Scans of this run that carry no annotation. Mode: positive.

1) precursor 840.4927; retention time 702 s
840.4927 100
836.5081 7
352.2265 6
463.3303 4
216.1737 4
837.5118 3
838.4841 3
708.5249 2

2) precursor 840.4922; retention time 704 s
840.4927 100
216.1737 7
836.5103 6
463.3302 4
837.5123 3
352.2257 3
708.5231 3
838.4771 2
464.3339 2

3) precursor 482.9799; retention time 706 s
209.0119 100
211.0091 56
173.0355 14
210.0156 8
145.0407 7
113.0147 6
482.9789 6
109.0643 5
213.0063 5
212.0126 3
175.0328 3
480.9837 3
242.9727 3
244.9706 2

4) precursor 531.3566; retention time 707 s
531.3569 100
529.3431 15
455.3406 4
528.3640 3
216.1733 3
453.3255 3
173.1324 3
475.2324 2
501.3107 2
488.3616 2
502.3122 2
456.3428 2
184.0730 2

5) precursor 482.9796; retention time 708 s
209.0120 100
211.0090 58
173.0356 15
145.0408 9
210.0156 8
113.0148 6
109.0643 6
482.9796 6
213.0064 5
175.0326 4
212.0127 4
480.9824 3
242.9729 2
137.0589 2
147.0379 2
244.9702 2

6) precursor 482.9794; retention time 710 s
209.0120 100
211.0090 71
173.0355 19
210.0154 12
145.0407 11
113.0147 8
482.9793 8
109.0644 8
213.0062 7
212.0124 6
175.0327 5
480.9821 4
242.9730 3
244.9700 3
147.0378 3
137.0591 3
115.0118 2
255.9506 2

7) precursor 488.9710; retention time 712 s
211.0089 100
213.0060 50
209.0118 24
212.0124 21
175.0325 12
486.9738 11
246.9670 10
210.0154 8
173.0352 8
244.9700 7
214.0096 6
109.0640 6
147.0376 6
115.0117 5
180.9985 5
145.0405 5
113.0148 4
485.9793 3
182.9953 3
488.9712 2
145.0221 2
248.9641 2

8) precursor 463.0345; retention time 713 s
209.0119 100
211.0089 62
461.3510 25
253.0315 20
173.0357 15
255.0285 13
168.0331 12
216.1738 11
210.0154 8
445.3203 8
145.0407 8
170.0302 8
219.0937 7
213.0062 6
113.0147 6
109.0642 6
463.0351 5
134.0956 5
212.0126 4
175.0325 4
244.9696 3
242.9734 3

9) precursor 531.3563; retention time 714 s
531.3568 100
528.3649 26
529.3421 13
501.3105 8
475.2327 6

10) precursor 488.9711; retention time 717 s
211.0091 100
213.0063 49
209.0118 23
212.0128 20
246.9673 19
486.9740 12
175.0329 12
244.9703 12
180.9987 11
173.0357 9
210.0155 8
109.0644 7
147.0378 7
214.0101 6
115.0119 6
182.9960 5
145.0405 5
145.0223 5
248.9645 4
113.0148 4
485.9805 4
245.9739 3

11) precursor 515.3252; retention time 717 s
443.3408 100
515.3253 25
444.3441 24
307.2159 19
487.3304 14
242.9730 9
483.2995 7
308.2216 5
244.9702 5
179.0019 4
173.1317 4
351.2059 4
291.1849 4
488.3343 3
240.1744 3
335.2468 3
206.9964 3
475.3675 3
185.1314 3
157.1004 3
484.3031 2
143.0251 2

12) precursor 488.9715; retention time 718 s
211.0091 100
213.0065 50
246.9673 36
209.0119 23
244.9703 22
212.0126 20
180.9986 17
486.9742 15
175.0323 12
208.9952 11
173.0355 8
248.9648 8
210.0153 8
182.9959 8
145.0221 7
245.9734 7
147.0375 6
109.0642 6
214.0100 6
115.0117 6
143.0248 6
247.9707 5

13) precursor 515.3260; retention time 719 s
443.3409 100
444.3440 24
307.2159 20
515.3256 20
242.9731 14
487.3308 14
244.9703 7
179.0016 7
483.2993 6
206.9966 6
308.2206 5
173.1315 4
291.1851 3
240.1738 3
351.2059 3
488.3346 3
475.3678 3
143.0253 3
335.2469 3
185.1318 2
484.3025 2
228.1742 2

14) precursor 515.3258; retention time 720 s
443.3407 100
444.3441 24
307.2159 21
242.9733 14
515.3261 14
487.3307 14
244.9703 8
179.0017 7
206.9966 5
308.2205 5
483.2996 4
173.1320 4
291.1847 4
143.0251 3
351.2060 3
488.3344 3
475.3666 3
240.1746 3
335.2474 3
180.9992 2
135.1158 2

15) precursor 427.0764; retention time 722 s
185.1096 100
242.9731 49
100.1117 48
244.9702 38
179.0016 37
206.9965 25
143.0250 23
154.0678 21
180.9987 18
208.9937 12
427.0768 12
186.1126 8
86.0057 7
171.0200 6
144.0324 5
145.0220 5
243.9765 4
246.9670 4
187.1064 3
180.0049 3
146.9756 3
425.3398 2

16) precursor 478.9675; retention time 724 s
242.9730 100
209.0119 96
179.0015 45
244.9701 41
206.9965 34
143.0251 25
180.9988 13
211.0094 12
173.0357 12
171.0200 7
113.0146 6
243.9761 6
144.0321 6
237.0001 6
210.0158 6
145.0404 6
183.9974 5
109.0645 5
239.0154 4
478.9671 3
180.0050 3
477.3466 3

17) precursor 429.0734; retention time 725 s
185.1097 100
100.1117 51
244.9703 41
242.9730 41
179.0017 32
143.0251 22
206.9966 22
180.9986 22
154.0677 19
208.9936 14
246.9673 11
429.0740 11
186.1128 9
427.0763 9
86.0056 7
145.0220 6
144.0322 6
171.0202 6
187.1060 4
243.9768 4
101.1152 3
245.9742 3

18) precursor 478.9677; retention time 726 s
242.9733 100
209.0123 85
179.0018 46
244.9704 42
206.9966 32
143.0252 22
180.9987 13
211.0095 11
173.0355 10
243.9771 7
171.0200 6
145.0405 6
113.0150 6
237.0006 6
144.0322 5
183.9976 5
210.0158 5
239.0158 4
478.9684 4
477.3472 4
146.9758 4
109.0640 3

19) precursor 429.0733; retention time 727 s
185.1097 100
100.1116 52
242.9730 42
244.9702 41
179.0016 34
206.9966 24
180.9987 23
143.0252 22
154.0677 21
208.9935 15
246.9676 13
429.0734 11
186.1126 10
427.0765 9
86.0058 8
145.0222 7
171.0199 6
144.0321 6
427.3566 5
243.9765 5
409.3451 4
187.1060 4

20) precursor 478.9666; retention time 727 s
242.9732 100
209.0121 71
179.0015 45
244.9703 42
206.9964 34
143.0251 24
180.9991 12
211.0091 9
243.9764 8
173.0356 8
171.0199 7
144.0321 6
237.0003 6
113.0148 6
183.9972 5
477.3466 5
239.0155 4
210.0152 4
478.9681 4
109.0639 4
145.0406 4
146.9754 3

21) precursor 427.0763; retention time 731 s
185.1097 100
242.9732 49
100.1116 48
244.9701 41
179.0015 35
206.9966 22
143.0251 20
154.0676 19
180.9985 17
208.9932 13
427.0770 12
409.3455 11
86.0058 8
186.1127 7
171.0204 6
144.0327 5
95.0852 5
246.9674 4
145.0220 4
407.3279 3
243.9768 3
155.1059 3

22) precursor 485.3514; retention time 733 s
485.3513 100
244.9702 21
211.0093 18
209.0121 16
242.9729 9
349.2256 9
180.9986 9
246.9677 8
179.0015 6
143.0250 5
206.9962 5
482.9794 3
213.0063 3
145.0221 3
173.0351 3
350.2303 3
335.2097 2
245.9740 2
212.0125 2
171.0197 2
113.0146 2
210.0157 2

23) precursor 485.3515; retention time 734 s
485.3512 100
211.0093 13
244.9699 13
209.0120 13
349.2263 8
242.9736 6
246.9673 5
180.9987 5
179.0015 4
143.0253 3
206.9969 3
482.9798 3
350.2310 2
173.0356 2
335.2105 2
213.0060 2
137.1315 2
145.0407 2
212.0122 1
210.0151 1
145.0224 1
245.9734 1

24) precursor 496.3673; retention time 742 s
496.3672 100
242.9733 5
228.9579 2
179.0020 2
244.9703 2
206.9964 2
192.9810 1
143.0249 1
494.3481 1
469.2835 1
481.3439 1
209.0126 1
455.3428 1
180.9986 1
484.3075 1
482.2942 1
253.0318 1
425.2928 1
208.9957 1
161.1312 1
466.3206 1

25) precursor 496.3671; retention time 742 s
496.3672 100
242.9727 3
228.9579 2
179.0018 2
244.9702 1
192.9800 1
481.3436 1
206.9964 1
143.0248 1
180.9988 1
469.2836 1
209.0113 1
494.3322 1
484.3076 1
161.1316 1
425.2936 1
466.3196 1
413.2812 1
208.9935 1

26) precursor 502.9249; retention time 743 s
228.9572 100
230.9544 86
192.9807 73
242.9732 62
244.9702 46
194.9780 39
217.1576 30
179.0014 30
129.0096 21
501.3446 20
502.9250 20
206.9965 20
500.3345 18
232.9518 15
143.0251 14
180.9985 14
164.9861 14
208.9940 11
246.9677 10
500.9288 9
272.9768 8
166.9830 8

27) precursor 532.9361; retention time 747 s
255.9506 100
531.3571 77
257.9477 77
132.9741 69
183.9975 67
532.9365 24
185.9947 21
134.9710 19
259.9451 16
256.9534 9
530.9382 9
258.9502 8
219.9747 7
185.0016 7
517.3394 7
104.1066 7
184.0723 6
149.0286 5
485.3156 5
221.9704 5
133.9773 4
137.0285 4

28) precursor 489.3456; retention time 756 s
489.3469 100
457.3193 75
458.3233 25
321.1954 15
487.3663 13
298.2166 12
228.1735 4
323.2103 4
486.3555 4
322.2008 3
459.3275 3
135.1158 3
487.3283 3
307.1811 2
326.2114 2
286.1784 2
330.2425 2

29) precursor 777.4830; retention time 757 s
777.4832 100
541.3422 19
445.3208 15
542.3457 8
184.0727 7
585.3308 6
446.3236 5
483.3357 4
497.3519 3
733.4936 2
586.3337 2
498.3567 2
482.3289 2
543.3481 2
272.1631 2
467.3034 1
775.4785 1

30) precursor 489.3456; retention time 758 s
489.3466 100
457.3202 72
458.3240 21
321.1955 15
487.3675 13
298.2164 7
322.2008 5
459.3281 4
135.1164 3
486.3546 3
228.1729 3
323.2089 3
307.1798 2
487.3311 2
107.0856 2

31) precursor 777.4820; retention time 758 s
777.4830 100
541.3424 19
445.3210 14
184.0725 8
542.3472 7
585.3318 5
446.3233 5
497.3522 4
483.3344 4
733.4944 3
482.3284 2
586.3351 2
543.3478 2
272.1641 2
498.3550 1
734.4953 1
484.3411 1

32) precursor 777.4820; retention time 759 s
777.4826 100
541.3419 19
445.3211 12
184.0725 9
542.3445 7
585.3316 5
483.3365 4
446.3236 4
272.1635 4
497.3523 3
733.4911 2
586.3367 2
543.3483 2
482.3281 2
774.4768 2
734.4971 2
498.3562 1
775.4833 1
484.3400 1

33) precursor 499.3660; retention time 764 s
499.3665 100
496.3673 40
244.9703 26
497.3693 26
242.9733 12
229.1215 12
255.0291 11
180.9986 11
246.9678 10
208.9936 10
253.0317 9
179.0018 9
206.9963 7
143.0253 6
363.2425 4
170.0304 4
168.0334 4
497.3239 4
145.0226 3
496.9965 3
245.9727 3
257.0253 3

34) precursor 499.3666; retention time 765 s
499.3670 100
244.9702 65
496.3678 35
242.9732 30
255.0289 30
180.9987 29
246.9675 25
253.0321 24
179.0017 23
208.9934 21
497.3682 18
206.9964 17
143.0250 15
170.0300 10
168.0334 10
145.0226 9
229.1217 7
245.9729 7
496.9948 6
182.9960 6
257.0259 5
171.0199 5

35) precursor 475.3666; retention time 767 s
475.3673 100
473.3494 4
445.3203 3
443.3417 3
472.3376 3
473.3057 2

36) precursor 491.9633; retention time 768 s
242.9731 100
244.9701 76
179.0017 46
206.9966 34
143.0251 28
180.9988 23
208.9936 17
246.9674 15
243.9765 8
171.0200 8
144.0322 7
145.0222 7
489.3460 6
245.9737 6
180.0053 3
146.9756 3
253.0316 3
208.0001 3
490.3498 2
113.0149 2

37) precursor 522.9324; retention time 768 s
246.9672 100
244.9701 94
180.9986 54
208.9935 42
520.9348 26
143.0251 21
245.9735 20
182.9959 20
145.0222 20
179.0017 19
248.9646 17
242.9732 17
210.9906 16
206.9966 15
247.9708 12
182.0023 8
505.3414 7
522.9321 7
209.9970 7
146.0284 6
144.0310 6
173.0172 6

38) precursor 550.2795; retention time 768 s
517.3412 100
485.3150 46
550.2802 43
518.3447 34
486.3177 16
519.3448 9
184.0725 9
473.3520 7
135.1162 5
547.3187 5
441.3250 5
547.3536 5
479.2430 5
515.2428 4
489.2681 4
461.2691 4
104.1066 4
161.1321 4
533.2533 3
272.1622 3
487.3229 3
548.3188 3

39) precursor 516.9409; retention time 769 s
242.9738 100
244.9707 92
206.9966 70
179.0019 65
143.0251 58
180.9987 57
208.9936 47
516.9409 38
246.9672 33
243.9764 20
171.0199 20
514.9437 18
144.0320 17
145.0223 15
245.9735 15
272.9771 11
255.9507 10
274.9741 10
180.0052 9
257.9477 9
146.9756 8
208.0000 8

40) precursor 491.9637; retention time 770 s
242.9731 100
244.9701 51
179.0017 41
206.9965 31
143.0253 23
253.0318 20
180.9988 15
168.0332 11
208.9938 11
489.3467 9
246.9674 8
171.0199 7
144.0324 6
243.9765 6
490.3501 4
245.9737 3
145.0223 3
146.9756 3
255.0287 2

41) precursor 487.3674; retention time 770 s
487.3671 100
242.9729 15
179.0018 6
206.9969 4
244.9701 4
143.0248 3
485.3517 2
457.3196 2
216.1735 2
171.0213 1

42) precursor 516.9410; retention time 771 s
242.9739 100
244.9707 92
206.9965 65
179.0018 60
180.9986 56
143.0250 56
208.9934 50
516.9405 46
246.9670 39
243.9763 23
171.0198 22
514.9432 21
144.0319 19
245.9733 17
145.0221 16
272.9768 13
274.9738 11
255.9504 11
180.0049 10
257.9473 10
146.9755 9
207.9997 9

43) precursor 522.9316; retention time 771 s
246.9673 100
244.9701 98
180.9986 63
208.9936 49
520.9347 34
182.9958 24
143.0251 24
145.0221 23
245.9734 23
179.0016 23
248.9644 20
210.9907 19
242.9729 18
206.9965 17
247.9706 15
522.9320 10
182.0022 8
209.9969 8
144.0310 7
173.0170 7
171.0198 7
519.9406 7

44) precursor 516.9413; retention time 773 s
242.9740 100
244.9708 93
206.9966 67
179.0020 61
180.9987 58
143.0251 57
208.9935 51
516.9409 44
246.9671 38
243.9763 23
171.0199 22
514.9435 20
144.0320 19
145.0222 17
245.9734 17
272.9770 13
255.9506 11
274.9740 11
180.0050 10
257.9476 9
146.9756 9
207.9999 9

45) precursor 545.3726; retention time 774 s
545.3723 100
517.3421 33
485.3155 16
518.3459 8
515.3245 8
486.3193 4

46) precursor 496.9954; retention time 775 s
209.0120 100
242.9730 75
244.9703 67
211.0091 55
179.0017 50
253.0318 40
206.9965 39
180.9987 30
143.0251 30
168.0334 26
255.0287 25
173.0355 18
170.0305 16
246.9674 14
496.9955 11
286.9923 10
171.0203 10
288.9901 9
210.0156 9
145.0406 8
86.0058 8
113.0149 8

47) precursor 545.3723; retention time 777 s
545.3725 100
517.3419 18
515.3261 14
485.3148 7
483.2989 6
516.3300 5
518.3454 4
365.2589 3

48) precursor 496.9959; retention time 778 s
209.0119 100
242.9730 91
244.9700 81
179.0018 60
211.0093 55
253.0316 50
206.9966 45
143.0254 35
180.9988 34
168.0336 32
255.0285 29
170.0305 18
246.9671 16
173.0353 15
496.9950 13
144.0323 10
171.0204 9
145.0226 9
113.0147 9
286.9928 9
210.0153 9
145.0403 9

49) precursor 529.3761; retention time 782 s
529.3774 100
469.3566 45
248.9641 25
470.3578 16
182.9955 15
246.9669 11
242.9726 9
210.9904 8
145.0221 7
244.9701 7
333.2313 7
208.9930 6
179.0019 5

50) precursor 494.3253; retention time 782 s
209.0121 100
211.0092 33
242.9734 23
173.0355 14
244.9703 13
179.0017 12
286.9928 11
253.0318 11
206.9963 9
288.9901 7
145.0405 7
168.0335 6
143.0251 6
201.9939 6
113.0146 5
210.0154 5
180.9988 4
109.0640 4
255.0294 4
494.3250 3
203.9915 3
492.3094 3

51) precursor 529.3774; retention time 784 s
529.3784 100
469.3570 48
248.9657 21
470.3608 16
182.9962 14
246.9683 11
210.9911 11
333.2325 10
242.9742 8
145.0222 6
244.9703 6
249.9668 6
526.9279 5
180.9987 4

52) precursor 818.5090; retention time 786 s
818.5090 100
244.9702 10
242.9740 6
516.9414 5
300.2310 5
487.3293 5
545.3378 4
518.9366 4
402.3144 4
242.1900 3
816.4917 3
184.0725 3
538.9234 3
540.9219 3
525.3467 3
390.3141 3
206.9978 2
501.3478 2
774.5198 2
286.1801 2
466.9712 2
409.2110 2

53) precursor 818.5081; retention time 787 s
818.5087 100
545.3374 5
244.9703 5
242.9725 4
487.3315 4
242.1902 4
816.4955 4
402.3146 4
300.2310 3
525.3476 3
518.9376 3
516.9421 2
390.3156 2
286.1803 2
446.3055 2
501.3467 2
774.5188 2
184.0726 2
246.9665 2
540.9181 2
546.3388 2
538.9231 2

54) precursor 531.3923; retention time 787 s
531.3932 100
529.3780 36
469.3570 15
503.3251 7
470.3604 6
244.9706 5
242.9739 3
333.2310 3
529.3055 3

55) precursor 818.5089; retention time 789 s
818.5096 100
545.3370 5
242.1894 4
816.4951 4
487.3308 3
402.3153 3
244.9704 3
501.3473 3
286.1790 3
525.3461 3
390.3163 3
774.5194 2
242.9731 2
446.3044 2
546.3400 2
298.1791 2
409.2137 2
516.9417 2
488.3376 1
538.9216 1
300.2307 1
184.0725 1

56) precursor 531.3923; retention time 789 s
531.3936 100
529.3782 22
469.3572 9
503.3259 8
470.3600 3
529.3046 3
244.9712 2
501.3457 2
485.3172 2
242.9739 2
504.3294 2

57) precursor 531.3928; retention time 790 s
531.3934 100
529.3788 13
503.3258 7
469.3568 6
529.3028 4
470.3587 3
485.3154 2
504.3328 2
242.9727 2
501.3461 2

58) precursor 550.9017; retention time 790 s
242.9733 100
244.9702 74
179.0019 54
206.9969 46
143.0254 26
180.9990 24
184.0725 21
208.9939 21
550.9031 17
246.9679 12
104.1069 9
243.9770 8
171.0205 8
548.9030 8
308.9351 7
306.9376 6
549.3681 6
144.0325 6
145.0231 6
245.9746 5
517.3398 5
549.3320 5

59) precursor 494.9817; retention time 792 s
242.9732 100
244.9702 83
179.0017 56
251.0163 53
206.9967 40
143.0252 32
253.0134 30
180.9989 30
166.0178 26
208.9939 23
246.9677 17
168.0151 14
209.0109 13
171.0200 10
144.0323 8
494.9819 8
243.9770 8
145.0222 7
86.0058 7
245.9735 7
252.0191 6
211.0091 5

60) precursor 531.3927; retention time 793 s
531.3938 100
529.3785 13
503.3261 7
395.1974 6
396.1966 4
258.1487 4
272.1640 4
259.0705 4
135.1166 3
469.3563 3
475.2338 3
529.3058 3

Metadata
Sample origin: Dysidea (sponge)
Sample: method: C18 reversed phase, positive ESI, Bruker ImpactII Qq-TOF; material: frozen sponge tissue; setting: Solomon Islands; extract: dichloromethane-methanol (1:1)
Data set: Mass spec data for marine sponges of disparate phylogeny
